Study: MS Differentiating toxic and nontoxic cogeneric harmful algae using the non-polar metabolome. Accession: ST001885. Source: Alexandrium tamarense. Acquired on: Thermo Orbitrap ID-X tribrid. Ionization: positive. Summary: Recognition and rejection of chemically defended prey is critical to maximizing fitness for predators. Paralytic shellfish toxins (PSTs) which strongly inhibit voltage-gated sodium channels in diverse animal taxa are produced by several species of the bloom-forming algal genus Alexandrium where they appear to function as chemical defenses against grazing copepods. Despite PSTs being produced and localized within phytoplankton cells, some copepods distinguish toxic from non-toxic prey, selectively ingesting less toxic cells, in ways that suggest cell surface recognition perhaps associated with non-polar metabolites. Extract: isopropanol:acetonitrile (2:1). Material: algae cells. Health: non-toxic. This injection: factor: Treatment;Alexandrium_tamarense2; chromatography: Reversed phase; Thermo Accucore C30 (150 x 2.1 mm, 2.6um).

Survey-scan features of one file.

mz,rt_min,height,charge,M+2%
974.854,7.85,1.6e6,1,26
988.869,7.85,8.4e5,1,-
962.875,7.85,7.4e5,1,-
909.731,7.85,6.1e5,1,-
1148.864,7.86,4.0e6,1,33
990.848,7.86,3.4e6,1,-
906.755,7.86,3.3e6,1,19
1004.864,7.86,2.5e6,1,-
866.781,7.86,1.9e6,1,-
925.726,7.86,1.7e6,1,21
975.741,7.86,1.4e6,1,-
948.802,7.86,8.5e5,1,-
949.725,7.86,8.0e5,-,-
1141.841,7.86,6.2e5,1,-
916.776,7.86,5.7e5,1,-
1136.885,7.87,4.2e6,1,33
946.777,7.87,3.8e6,-,-
1040.864,7.87,2.7e6,1,27
932.770,7.87,1.9e6,1,17
1054.880,7.87,1.7e6,1,36
831.727,7.87,1.1e6,-,-
880.718,7.87,8.1e5,1,-
1488.202,7.87,5.7e5,-,-
1067.883,7.87,5.5e5,-,-
849.694,7.88,4.2e6,1,22
892.797,7.88,2.9e6,1,-
1072.833,7.88,1.6e6,1,27
900.799,7.88,1.4e6,-,-
840.766,7.88,9.8e5,-,-
848.751,7.88,8.5e5,-,-
1848.510,7.88,7.2e5,1,-
1777.434,7.88,7.2e5,-,-
684.650,7.88,5.7e5,-,-
1823.500,7.88,5.5e5,-,-
876.765,7.89,2.6e6,1,20
1624.368,7.89,8.9e5,1,-
923.790,7.90,3.9e6,1,-
901.717,7.90,1.6e6,-,-
874.786,7.90,1.5e6,1,-
951.820,7.90,1.2e6,-,-
549.488,7.90,1.1e6,-,-
1650.383,7.90,9.4e5,1,68
1593.397,7.90,7.5e5,1,-
1795.475,7.90,5.8e5,-,-
922.786,7.91,3.3e6,-,-
926.781,7.91,2.8e6,1,-
1700.399,7.91,1.9e6,1,84
1674.384,7.91,1.3e6,1,91
1725.403,7.91,8.7e5,-,-
953.800,7.91,8.0e5,-,-
1061.858,7.91,7.9e5,-,-
901.805,7.91,7.3e5,-,-
1784.033,7.91,6.2e5,-,-
1821.490,7.91,5.6e5,-,-
173.449,7.92,1.6e6,-,-
925.805,7.92,1.5e6,-,-
1643.414,7.92,1.4e6,1,-
523.472,7.92,1.3e6,1,-
1750.414,7.92,1.0e6,-,-
915.684,7.92,1.0e6,-,-
1086.870,7.92,6.9e5,-,-
860.771,7.92,6.1e5,-,-
1771.475,7.92,4.7e6,1,93
1751.419,7.92,1.8e6,1,53
950.817,7.92,1.8e6,-,-
1486.109,7.92,1.7e6,1,62
1693.429,7.92,1.3e6,1,-
545.457,7.92,7.8e5,-,-
573.488,7.92,7.1e5,-,-
828.744,7.92,6.5e5,-,-
1060.854,7.92,6.2e5,-,-
830.723,7.93,2.2e6,-,-
173.448,7.93,1.9e6,-,-
1066.880,7.93,9.9e5,-,-
910.786,7.93,8.3e5,-,-
1648.446,7.94,4.3e6,1,55
780.708,7.94,3.6e6,1,-
856.739,7.94,2.7e6,1,-
754.692,7.94,1.9e6,1,-
1601.181,7.94,9.9e5,-,-
1726.413,7.94,9.8e5,1,-
1502.219,7.94,9.0e5,-,-
1113.889,7.94,7.9e5,-,-
936.801,7.94,7.7e5,-,-
1646.447,7.95,1.9e6,-,-
1797.490,7.95,1.9e6,1,79
1475.200,7.95,1.5e6,1,-
536.438,7.95,7.5e5,-,-
764.749,7.96,4.2e6,1,19
575.504,7.96,6.9e5,-,-
1774.494,7.97,4.3e6,1,-
790.765,7.97,4.0e6,1,14
1174.880,7.97,3.0e6,1,45
877.869,7.97,2.5e6,1,18
851.854,7.97,2.2e6,1,-
891.886,7.97,1.6e6,1,-
865.870,7.97,1.6e6,1,-
1164.908,7.97,1.5e6,-,-
1001.873,7.97,1.5e6,1,-
1024.869,7.97,1.3e6,1,-
1014.885,7.97,7.4e5,1,-
686.612,7.97,7.2e5,-,-
898.786,7.98,3.3e6,1,-
1823.506,7.98,3.0e6,1,74
1030.880,7.98,2.6e6,1,36
951.741,7.98,2.0e6,1,19
976.833,7.98,1.6e6,1,-
1000.869,7.98,1.4e6,-,-
1112.885,7.98,1.1e6,-,-
854.760,7.98,1.0e6,1,-
974.817,7.98,9.4e5,1,-
1098.849,7.98,7.1e5,1,-
961.797,7.98,5.9e5,-,-
1040.864,7.99,2.1e6,1,34
932.770,7.99,1.6e6,1,31
1054.880,7.99,1.4e6,1,37
1828.462,7.99,8.5e5,1,74
493.408,7.99,7.5e5,-,-
941.700,7.99,5.9e5,1,-
279.159,7.99,5.8e5,-,-
949.805,8.00,3.0e6,-,-
1849.521,8.00,1.2e6,1,78
975.741,8.00,9.6e5,1,-
1778.444,8.00,8.8e5,1,77
1873.523,8.00,6.3e5,1,-
1162.901,8.01,4.6e6,1,-
1014.849,8.01,7.9e5,-,-
1383.032,8.01,6.5e5,1,-
1167.857,8.01,6.5e5,1,-
806.724,8.02,1.3e6,1,-
902.760,8.02,1.1e6,-,-
1776.501,8.02,1.0e6,-,-
1138.901,8.03,3.1e6,1,-
899.790,8.03,2.4e6,-,-
1186.901,8.03,1.8e6,1,-
1600.177,8.03,1.4e6,1,60
1702.415,8.03,1.2e6,1,84
874.767,8.03,1.2e6,-,-
1728.430,8.03,1.1e6,1,72
1143.857,8.03,7.0e5,-,-
849.695,8.04,4.1e6,1,18
1697.460,8.04,3.4e6,1,76
1723.471,8.04,3.4e6,1,67
980.864,8.04,2.0e6,1,-
1500.124,8.04,1.6e6,1,54
1750.492,8.04,1.5e6,1,-
901.726,8.04,1.4e6,1,-
966.848,8.05,4.2e6,1,-
972.802,8.05,3.4e6,1,26
900.801,8.05,9.4e5,1,-
821.740,8.05,8.7e5,-,-
1759.512,8.05,7.7e5,1,106
976.869,8.06,3.6e6,1,21
978.849,8.06,2.6e6,1,-
852.765,8.06,2.3e6,1,17
990.885,8.06,1.8e6,1,-
1671.444,8.06,1.4e6,1,-
1809.528,8.06,1.4e6,1,96
934.786,8.06,1.3e6,1,24
911.746,8.06,8.8e5,1,-
1786.525,8.06,5.6e5,-,-
983.818,8.06,5.5e5,1,-
964.833,8.07,3.1e6,1,-
961.762,8.07,2.2e6,1,26
823.758,8.07,1.7e6,-,-
899.710,8.07,1.4e6,-,-
1783.512,8.07,1.2e6,1,-
826.750,8.07,9.4e5,1,-
1193.872,8.07,7.2e5,1,-
934.822,8.07,6.7e5,1,-
1270.974,8.07,5.9e5,1,-
1040.901,8.08,3.6e6,1,30
832.739,8.08,3.4e6,1,15
1621.429,8.08,2.5e6,1,68
858.755,8.08,2.2e6,1,21
1720.466,8.08,1.5e6,1,-
984.838,8.08,1.2e6,1,-
549.488,8.08,1.2e6,1,-
808.754,8.08,1.0e6,1,-
1683.481,8.08,6.7e5,1,72
1012.869,8.08,6.1e5,-,-
882.755,8.09,4.5e6,1,-
822.755,8.09,4.2e6,1,23
908.770,8.09,4.2e6,1,27
1733.496,8.09,2.0e6,1,65
1647.444,8.09,1.8e6,1,81
1708.485,8.09,9.4e5,1,-
1652.399,8.09,7.6e5,1,58
1738.451,8.09,6.4e5,1,68
1626.384,8.09,6.1e5,-,-
797.733,8.10,5.1e6,1,-
1188.916,8.10,4.4e6,1,-
850.786,8.10,2.0e6,1,-
949.796,8.10,1.6e6,-,-
1576.368,8.10,1.6e6,1,63
707.634,8.10,1.3e6,1,-
836.770,8.10,7.4e5,-,-
1595.413,8.10,7.1e5,1,-
1726.462,8.10,6.7e5,1,-
1501.350,8.10,5.6e5,1,-
773.663,8.11,3.2e6,1,-
1164.916,8.11,2.9e6,1,-
1519.382,8.11,2.2e6,1,36
1550.353,8.11,1.8e6,1,62
495.441,8.11,1.3e6,-,-
523.472,8.11,8.7e5,-,-
835.750,8.11,7.7e5,-,-
1525.341,8.11,6.6e5,-,-
1062.870,8.11,6.1e5,-,-
724.661,8.11,5.5e5,-,-
1673.455,8.12,1.3e6,1,-
928.776,8.12,9.2e5,1,-
1482.273,8.13,1.4e6,1,47
1597.427,8.13,1.4e6,1,78
1624.446,8.13,1.2e6,1,-
1456.257,8.13,1.2e6,1,49
972.802,8.13,8.1e5,-,-
1477.317,8.14,5.2e6,1,58
1451.301,8.14,3.3e6,1,68
854.760,8.14,2.5e6,1,-
902.729,8.14,1.5e6,1,-
966.849,8.14,4.5e6,1,-
980.864,8.14,2.9e6,1,29
1579.364,8.15,3.8e6,1,74
849.764,8.15,2.4e6,-,-
1535.307,8.15,1.8e6,1,-
1700.478,8.15,1.3e6,-,-
944.770,8.15,1.3e6,-,-
1650.463,8.15,1.3e6,-,-
1534.304,8.15,1.1e6,-,-
1025.836,8.15,1.1e6,-,-
1705.433,8.15,8.1e5,-,-
1082.911,8.15,7.9e5,-,-
1087.873,8.15,5.6e5,-,-
1508.288,8.16,2.3e6,1,56
1553.348,8.16,1.8e6,1,-
742.675,8.16,1.4e6,1,-
1584.319,8.16,9.5e5,1,78
1068.895,8.16,9.4e5,1,-
714.643,8.16,7.5e5,-,-
1732.429,8.16,7.1e5,-,-
721.556,8.16,6.1e5,-,-
1776.511,8.16,5.7e5,-,-
727.638,8.17,3.8e6,1,12
726.643,8.17,1.7e6,1,101
875.710,8.17,1.5e6,-,-
1053.788,8.17,9.5e5,1,-
1132.927,8.17,9.3e5,1,-
932.807,8.17,8.7e5,1,-
1558.304,8.17,7.2e5,1,-
876.802,8.17,6.6e5,-,-
1878.557,8.17,6.4e5,-,-
741.654,8.18,2.1e6,1,-
1090.904,8.18,1.7e6,1,-
1118.911,8.18,1.2e6,1,49
934.786,8.18,1.1e6,-,-
982.822,8.19,2.6e6,1,31
825.694,8.19,2.4e6,1,25
1141.920,8.19,2.0e6,-,-
1214.932,8.19,1.6e6,1,-
1064.886,8.19,7.6e5,-,-
1190.932,8.20,3.0e6,1,46
907.794,8.20,1.8e6,-,-
894.812,8.20,1.7e6,1,-
1203.915,8.20,1.2e6,1,-
849.774,8.20,7.0e5,-,-
478.389,8.21,4.4e6,-,-
958.822,8.21,3.1e6,1,21
492.405,8.21,1.6e6,-,-
884.770,8.21,1.1e6,1,-
920.828,8.21,8.4e5,-,-
802.729,8.21,7.3e5,-,-
1555.361,8.22,1.7e6,1,56
1795.486,8.22,1.7e6,1,104
1560.318,8.22,9.5e5,1,63
1065.889,8.22,5.8e5,-,-
816.744,8.22,5.7e5,-,-
954.791,8.23,3.2e6,1,-
1088.885,8.23,2.1e6,1,-
1794.485,8.23,8.0e5,-,-
1605.380,8.23,7.9e5,1,86
1115.904,8.24,1.1e6,-,-
904.776,8.24,1.1e6,1,-
928.833,8.25,1.9e6,1,-
1168.939,8.25,1.0e6,-,-
1732.458,8.25,7.6e5,1,88
1706.446,8.25,6.9e5,1,68
1034.902,8.25,5.5e5,-,-
1782.476,8.26,1.4e6,1,87
855.745,8.26,1.2e6,-,-
1832.493,8.26,1.1e6,-,-
902.808,8.26,1.0e6,1,-
914.818,8.26,9.3e5,1,-
578.522,8.26,7.4e5,-,-
1675.475,8.26,3.7e6,1,75
951.810,8.26,1.6e6,1,-
173.449,8.26,1.4e6,-,-
1650.463,8.26,1.2e6,1,-
963.812,8.26,1.1e6,1,-
1712.515,8.26,1.1e6,-,-
1834.500,8.26,1.0e6,-,-
983.875,8.26,7.5e5,-,-
976.833,8.26,7.4e5,1,-
851.710,8.27,3.5e6,1,-
1853.553,8.27,2.7e6,1,78
978.848,8.27,2.1e6,1,-
1032.895,8.27,2.1e6,1,-
1761.527,8.27,1.2e6,1,85
914.801,8.27,9.4e5,-,-
910.786,8.27,7.9e5,1,-
1699.475,8.27,7.9e5,-,-
965.836,8.27,6.0e5,-,-
1018.880,8.28,3.4e6,1,28
926.853,8.28,2.0e6,1,-
173.448,8.28,1.7e6,-,-
577.519,8.28,1.4e6,-,-
1700.479,8.28,1.4e6,-,-
551.503,8.28,1.1e6,-,-
573.488,8.28,9.4e5,-,-
888.802,8.28,7.7e5,-,-
913.797,8.28,7.6e5,-,-
1756.462,8.29,1.4e6,1,85
1806.477,8.29,1.1e6,1,-
943.715,8.29,8.6e5,1,-
940.869,8.29,8.2e5,-,-
1735.512,8.29,7.9e5,1,107
887.780,8.29,6.3e5,-,-
936.801,8.29,6.0e5,1,-
955.852,8.29,5.7e5,-,-
950.818,8.30,4.0e6,1,28
1775.507,8.30,3.4e6,1,-
808.739,8.30,1.9e6,1,-
1833.497,8.30,1.5e6,-,-
1730.446,8.30,9.4e5,1,-
941.872,8.30,8.5e5,-,-
1050.849,8.31,1.4e6,1,-
995.729,8.31,8.8e5,-,-
1814.561,8.31,8.4e5,-,-
964.833,8.31,7.6e5,-,-
1216.948,8.32,4.8e6,1,44
1152.895,8.32,4.5e6,1,33
958.822,8.32,2.7e6,-,-
1008.838,8.32,1.8e6,1,-
792.781,8.32,1.5e6,-,-
940.833,8.32,1.4e6,1,-
793.784,8.32,1.2e6,-,-
1788.546,8.32,6.2e5,-,-
1166.932,8.33,2.5e6,1,-
978.885,8.33,1.7e6,1,32
900.802,8.33,1.1e6,-,-
879.885,8.33,1.1e6,1,-
782.724,8.33,1.1e6,1,-
992.901,8.33,1.1e6,1,32
1116.916,8.33,1.0e6,-,-
960.829,8.33,7.4e5,-,-
858.755,8.33,6.0e5,-,-
893.901,8.34,7.1e5,1,-
1221.903,8.35,6.9e5,1,-
834.755,8.36,1.6e6,1,-
1044.895,8.36,1.2e6,1,38
913.762,8.36,8.4e5,1,29
828.744,8.36,8.0e5,-,-
1868.503,8.36,5.8e5,1,-
436.342,8.36,5.6e5,-,-
1192.948,8.37,3.1e6,1,43
953.757,8.37,2.8e6,1,24
979.773,8.37,1.2e6,1,23
1197.903,8.37,8.6e5,1,-
1242.964,8.37,2.0e6,1,44
1114.901,8.37,1.5e6,-,-
1003.772,8.37,1.5e6,1,26
1068.895,8.37,9.4e5,1,-
1058.911,8.37,7.0e5,1,35
1092.908,8.37,6.0e5,1,-
1082.911,8.37,5.9e5,1,-
1147.887,8.37,5.5e5,-,-
413.266,8.38,8.0e5,1,-
1090.901,8.39,2.2e6,-,-
972.802,8.39,1.0e6,1,-
951.821,8.40,9.0e5,-,-
994.880,8.41,3.5e6,1,24
929.757,8.41,3.2e6,1,23
1008.896,8.41,2.2e6,1,26
903.742,8.41,1.7e6,1,20
1126.880,8.41,1.6e6,1,39
982.880,8.41,1.1e6,1,27
952.833,8.41,9.5e5,1,-
1070.911,8.41,7.3e5,1,27
1026.848,8.41,7.3e5,1,21
1095.856,8.41,7.0e5,1,-
1005.788,8.41,6.1e5,1,38
877.726,8.42,2.9e6,1,18
968.864,8.42,1.9e6,1,26
942.849,8.43,4.2e6,1,-
882.791,8.43,3.8e6,1,-
956.864,8.43,2.7e6,1,-
952.869,8.43,6.9e5,-,-
880.797,8.44,2.8e6,1,12
860.770,8.44,1.8e6,1,15
936.802,8.44,7.7e5,1,-
